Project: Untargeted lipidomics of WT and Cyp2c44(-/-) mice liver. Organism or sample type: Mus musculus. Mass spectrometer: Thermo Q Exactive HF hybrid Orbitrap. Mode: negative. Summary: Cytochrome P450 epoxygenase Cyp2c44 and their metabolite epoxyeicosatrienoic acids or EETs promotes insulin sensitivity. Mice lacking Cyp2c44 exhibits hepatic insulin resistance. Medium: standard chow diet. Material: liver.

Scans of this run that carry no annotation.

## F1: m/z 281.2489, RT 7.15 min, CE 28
above 20% of base peak	281.2491
below 20%	281.1740

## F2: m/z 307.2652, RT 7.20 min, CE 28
above 20% of base peak	307.2651
below 20%	96.9605 300.9579

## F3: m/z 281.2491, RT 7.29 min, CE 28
above 20% of base peak	281.2491
below 20%	245.1033

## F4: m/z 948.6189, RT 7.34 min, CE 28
above 20% of base peak	78.9587 281.2491 347.2599 783.5198 868.6093
below 20%	96.9699 125.0014 152.9961 163.0163 168.0430 179.0115 183.1389 215.2700 224.0701 255.2330 282.2517 283.2646 293.1757 348.2625 361.2761 365.2711 379.2868 389.2437 417.2429 435.2487 445.2734 501.2636 506.3277 783.3609 784.5238 809.5356 810.5391 838.5521 854.5926 869.6116 888.6141

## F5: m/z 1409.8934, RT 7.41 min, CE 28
above 20% of base peak	283.2427 865.5059
below 20%	273.8841 300.9474 300.9822 327.2346 535.8677 866.5069 1055.4906 1367.8226

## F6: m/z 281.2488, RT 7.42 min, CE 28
above 20% of base peak	281.2492
below 20%	281.1446 281.1776 281.3232

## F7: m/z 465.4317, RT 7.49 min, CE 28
above 20% of base peak	465.4313
below 20%	96.9602 213.0997

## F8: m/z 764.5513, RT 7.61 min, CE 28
above 20% of base peak	764.5519
below 20%	71.0494 84.9499 84.9565 85.0614 191.1315 283.2643 301.1815

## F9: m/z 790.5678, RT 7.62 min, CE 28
above 20% of base peak	790.5683
below 20%	59.0143 59.0468 61.9882 68.9561 71.0496 78.9587 83.0500 105.1423 112.9862 139.0079 140.0120 152.9962 196.0386 216.9095 235.0528 253.2181 255.2331 267.2032 267.2343 269.2497 279.2344 281.2500 283.2650 295.2327 300.9586 327.2343 341.2133 343.2305

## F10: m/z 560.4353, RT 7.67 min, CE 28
above 20% of base peak	560.4357
below 20%	80.9649 140.1056 140.1190 212.8713 319.1963 336.2238

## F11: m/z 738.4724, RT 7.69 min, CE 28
above 20% of base peak	101.0247 255.2333 279.2332 303.1974 452.2782 738.4787
below 20%	57.0350 59.0140 71.0495 78.9587 82.0528 83.0503 97.0661 115.0402 121.1027 133.1029 135.1186 140.0121 152.9962 175.1494 196.0380 219.1389 241.1958 256.2364 257.2286 259.2064 277.1819 280.2369 281.2491 283.2661 285.1866 301.2182 319.2294 436.2831 453.2798

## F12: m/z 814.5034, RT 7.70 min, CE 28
above 20% of base peak	152.9962 253.2176 327.2336 814.5053
below 20%	59.0142 78.9587 96.9700 134.9854 176.0119 194.0227 229.1960 250.0499 254.2206 283.2401 328.2357 389.2110 463.2263 504.2730

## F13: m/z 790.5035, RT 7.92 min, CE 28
above 20% of base peak	152.9961 255.2333 279.2335 301.2183 790.5092
below 20%	59.0140 61.9880 78.9588 96.9698 168.0077 168.0441 176.0121 194.0222 203.1805 250.0482 253.2183 256.2364 257.2274 267.1955 277.2175 278.2213 280.2356 283.2641 300.9641 302.2199 303.2338 304.2363 391.2263 392.2313 437.2061 481.1332 506.2826 730.5015 738.5147

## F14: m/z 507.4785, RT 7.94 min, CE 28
above 20% of base peak	507.4788
below 20%	126.8671 212.8000

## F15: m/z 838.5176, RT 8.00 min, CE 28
above 20% of base peak	253.2179 279.2334 281.2484 303.2330 327.2338 379.2860 788.5252
below 20%	59.0142 61.9883 78.9589 140.0118 152.9965 168.0436 224.0698 229.1955 254.2196 255.2337 265.2169 266.2217 280.2370 283.2379 300.9693 304.2357 323.0833 328.2397 347.2617 366.2064 379.3403 380.2896 403.9484 478.2967 777.5307 778.5340 788.6467 789.5283

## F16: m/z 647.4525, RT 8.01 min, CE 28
above 20% of base peak	61.9883 185.1549 186.1579 212.8768 269.2485 300.9681 647.4523
below 20%	57.9988 212.8522 255.2342 261.0170 281.2503 282.2533 387.2225 517.5457 587.7014

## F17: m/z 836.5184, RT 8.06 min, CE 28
above 20% of base peak	267.2333 327.2335 329.2497 776.5261 836.5266
below 20%	59.0140 78.9588 97.0661 140.0120 152.9960 168.0437 196.0377 217.2463 217.2662 224.0689 229.1955 241.2173 242.0779 247.2339 255.2336 265.2171 279.2338 281.2506 283.2407 285.2609 301.2185 303.2339 330.2526 526.2914 695.4617 777.5298 778.3093

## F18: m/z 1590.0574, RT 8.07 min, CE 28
above 20% of base peak	253.2175 327.2336 760.4935 761.4965
below 20%	140.0121 196.0383 229.1956 254.2211 283.2433 284.2472 303.2342 328.2370 450.2637 762.5004 810.5074 811.5150

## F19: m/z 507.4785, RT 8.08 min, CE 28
above 20% of base peak	507.4792
below 20%	126.8665 126.8779 212.7945 300.9763

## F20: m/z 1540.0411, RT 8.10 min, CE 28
above 20% of base peak	253.2175 327.2338 760.4932 761.4964
below 20%	140.0121 196.0385 212.9296 229.1969 254.2209 277.2183 279.2328 283.2433 284.2471 328.2369 450.2614 736.4910 737.4984 762.5031

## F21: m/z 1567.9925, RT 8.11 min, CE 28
above 20% of base peak	152.9961 255.2333 806.4993
below 20%	140.0117 253.2177 254.2206 256.2359 279.2328 280.2374 283.2396 300.9410 300.9857 327.2336 328.2364 391.2263 409.2365 719.4667 760.4935 761.4980 762.5020 763.4964 786.5112 787.5139 788.5163 807.5022

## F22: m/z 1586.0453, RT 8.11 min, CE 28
above 20% of base peak	152.9962 255.2333 806.4998
below 20%	256.2367 283.2385 327.2338 391.2267 409.2370 719.4666 807.5031

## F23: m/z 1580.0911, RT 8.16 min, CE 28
above 20% of base peak	253.2176 279.2334 303.2338 740.5242 764.5244 790.5400 800.5449 824.5472
below 20%	168.0430 224.0692 227.2020 255.2332 257.2287 259.2430 280.2365 300.9707 301.2182 304.2360 327.2349 478.2948 714.5084 741.5237 765.5225 774.5302 786.5113 787.5149 788.5180 801.5509 825.5507 850.5620

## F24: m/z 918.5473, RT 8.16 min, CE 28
above 20% of base peak	68.9949 112.9860
below 20%	255.2330 279.2332 300.9660 303.2340

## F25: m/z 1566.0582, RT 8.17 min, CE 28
above 20% of base peak	279.2333 303.2337 786.5095
below 20%	140.0123 196.0386 253.2180 255.2322 259.2427 283.2433 300.9526 327.2340 476.2777 760.4948 787.5137 1566.0453

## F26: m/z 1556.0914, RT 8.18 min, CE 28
above 20% of base peak	253.2175 279.2333 740.5245 800.5455
below 20%	168.0431 224.0703 280.2366 478.2938 741.5298 801.5476

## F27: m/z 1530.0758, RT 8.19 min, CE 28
above 20% of base peak	279.2332 714.5093 740.5271 774.5276 800.5485
below 20%	168.0428 215.6657 216.7606 224.9940 227.2018 253.2174 255.2320 291.4785 300.9660 307.9026 689.5233 717.8566 805.6473 832.6530

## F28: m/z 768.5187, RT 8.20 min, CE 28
above 20% of base peak	152.9961 255.2333 279.2335 391.2269 768.5202
below 20%	78.9587 96.9698 134.9857 176.0128 194.0227 256.2365 280.2367 281.2400 303.2332 304.2365 415.2259 506.2905

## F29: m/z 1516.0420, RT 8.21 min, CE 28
above 20% of base peak	253.2176 255.2333 303.2337 736.4935 737.4973 760.4938 761.4962
below 20%	140.0121 196.0390 215.7010 227.1791 254.2209 256.2350 259.2442 279.2335 281.2274 282.2305 304.2367 325.2181 450.2617 736.3375 736.6479 738.4941 762.4985 787.5071

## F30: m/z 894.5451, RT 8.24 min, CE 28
above 20% of base peak	68.9949 112.9860
below 20%	78.9586 255.2338 279.2331 283.2656 834.5707

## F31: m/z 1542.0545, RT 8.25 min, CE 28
above 20% of base peak	255.2330 760.4940
below 20%	140.0118 196.0381 227.1808 253.2181 279.2324 281.2241 283.2430 300.9494 303.2339 325.2196 327.2314 452.2786 736.4929 761.4955 762.5093 786.5085

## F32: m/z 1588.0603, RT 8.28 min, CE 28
above 20% of base peak	152.9962 255.2331 256.2365 391.2263 782.5000 783.5027
below 20%	153.9993 214.8413 300.9612 303.2343 304.2358 391.1732 392.2283 409.2390 410.2392 695.4673 696.4694 784.5032

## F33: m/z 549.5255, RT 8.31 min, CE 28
above 20% of base peak	549.5264
below 20%	61.0589 61.0627 121.9596 300.9693 417.9077

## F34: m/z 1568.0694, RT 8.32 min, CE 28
above 20% of base peak	279.2329 281.2491 301.2183 303.2334 762.5091 763.5119
below 20%	140.0122 196.0382 255.2331 257.2284 259.2420 280.2366 282.2518 300.9798 301.1822 302.2202 303.1960 303.2720 304.2375 736.4948 737.4927 762.3469 762.6719 764.5117

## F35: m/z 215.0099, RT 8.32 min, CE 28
above 20% of base peak	215.0102
below 20%	59.0141 73.0292 83.0495 150.0218 153.1291 171.1031 197.1176

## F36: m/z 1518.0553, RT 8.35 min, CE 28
above 20% of base peak	253.2175 279.2332 712.4929
below 20%	140.0121 196.0375 255.2339 277.2174 280.2363 281.2487 300.9522 301.2180 713.4961 736.4906 762.5063 1518.0654

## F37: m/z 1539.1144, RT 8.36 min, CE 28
above 20% of base peak	168.0436 673.5284 733.5543
below 20%	120.6605 157.3074 166.8848 213.4788 255.2325 279.2343 300.9557 674.5349 758.5029 790.5426 1225.0300

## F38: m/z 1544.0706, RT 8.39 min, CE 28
above 20% of base peak	255.2332 762.5092
below 20%	140.0123 196.0376 279.2338 281.2495 283.2430 300.9413 300.9828 301.2171 303.2338 327.2333 452.2827 703.5422 762.3486 762.6699 763.5042 1544.0646

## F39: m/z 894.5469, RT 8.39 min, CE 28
above 20% of base peak	68.9949 112.9860
below 20%	255.2333 300.9487 894.5560

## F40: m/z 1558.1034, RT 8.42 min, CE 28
above 20% of base peak	253.2175 255.2331 303.2338 716.5246 766.5398 776.5415 826.5610
below 20%	168.0432 224.0691 227.2022 254.2214 256.2365 259.2446 281.2491 300.9492 300.9898 303.2728 304.2375 327.2331 480.3102 716.6672 717.5261 767.5432 777.5427 827.5614 1498.0912
